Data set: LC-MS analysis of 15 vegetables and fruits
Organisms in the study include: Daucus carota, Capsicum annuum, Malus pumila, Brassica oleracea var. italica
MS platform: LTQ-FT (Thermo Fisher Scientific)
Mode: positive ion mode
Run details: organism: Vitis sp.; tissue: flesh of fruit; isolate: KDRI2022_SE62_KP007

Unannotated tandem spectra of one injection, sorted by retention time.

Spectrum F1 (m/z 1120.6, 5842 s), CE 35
Tall (50-100%):
549.3 614.8 817.6 886.1 1025.7 1059.6 1075.7
Medium (15-50%):
619.6 859.6 868.0

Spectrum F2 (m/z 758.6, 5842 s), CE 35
Tall (50-100%):
415.1 445.2 551.2 557.6 559.6 594.4 627.1 740.8
Medium (15-50%):
286.9 377.1 407.4 428.7 447.4 568.8 641.7 699.8 707.5 722.2

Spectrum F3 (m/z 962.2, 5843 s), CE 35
Tall (50-100%):
401.2 532.5 611.5 709.8 731.1 873.7 943.7
Medium (15-50%):
389.5 415.5 633.6 649.5 713.4 771.5 781.3 891.6 895.0 901.4 962.0

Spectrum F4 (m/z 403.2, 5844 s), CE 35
Tall (50-100%):
329.0
Medium (15-50%):
152.9
Short (0-15%):
134.8 197.1 212.9 255.1 268.9 271.1 272.8 283.4 290.9 331.3 345.4 361.0 384.5 385.3

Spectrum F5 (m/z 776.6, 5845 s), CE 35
Tall (50-100%):
759.3
Medium (15-50%):
757.7
Short (0-15%):
257.1 265.1 301.1 371.0 502.1 503.0 521.4 591.5 627.9 667.0 671.5 705.7 713.8 715.8 723.3 740.1

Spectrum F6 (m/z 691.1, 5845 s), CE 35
Tall (50-100%):
672.7
Medium (15-50%):
257.4 403.5 441.0 516.6 524.6 575.7 628.5 673.7
Short (0-15%):
293.0 294.2 337.5 409.1 420.2 490.3 505.1 558.1 616.7

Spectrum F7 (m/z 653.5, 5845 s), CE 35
Tall (50-100%):
635.7
Short (0-15%):
327.0 365.3 383.3 387.2 389.4 401.2 403.4 451.3 471.2 599.5 607.9 634.9

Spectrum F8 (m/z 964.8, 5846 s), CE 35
Tall (50-100%):
701.5 797.1 802.3 890.3 947.2
Medium (15-50%):
301.3 340.4 401.4 437.2 501.4 532.5 711.8 747.6 756.5 932.8
Short (0-15%):
529.2 873.0 946.5

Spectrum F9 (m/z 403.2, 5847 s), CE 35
Tall (50-100%):
328.9
Medium (15-50%):
361.0
Short (0-15%):
134.9 152.9 213.1 255.1 268.9 272.9 283.4 385.4

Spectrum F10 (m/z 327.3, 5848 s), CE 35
Tall (50-100%):
310.2
Short (0-15%):
129.0 213.1 214.1 228.2 249.4 250.3 282.2 292.2 309.4

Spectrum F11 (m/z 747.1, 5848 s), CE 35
Tall (50-100%):
728.8 729.6
Medium (15-50%):
308.8 346.3 403.2 431.3 511.2 547.6 558.3 619.9 661.5 683.0 687.0 693.4 700.8 703.7
Short (0-15%):
489.3 710.4

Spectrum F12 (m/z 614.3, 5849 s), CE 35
Tall (50-100%):
596.7 597.4
Medium (15-50%):
415.3 595.5
Short (0-15%):
309.3 315.2 333.6 350.3 367.1 407.1 491.2 495.8 511.8 524.3 536.2 567.6 572.4 582.6
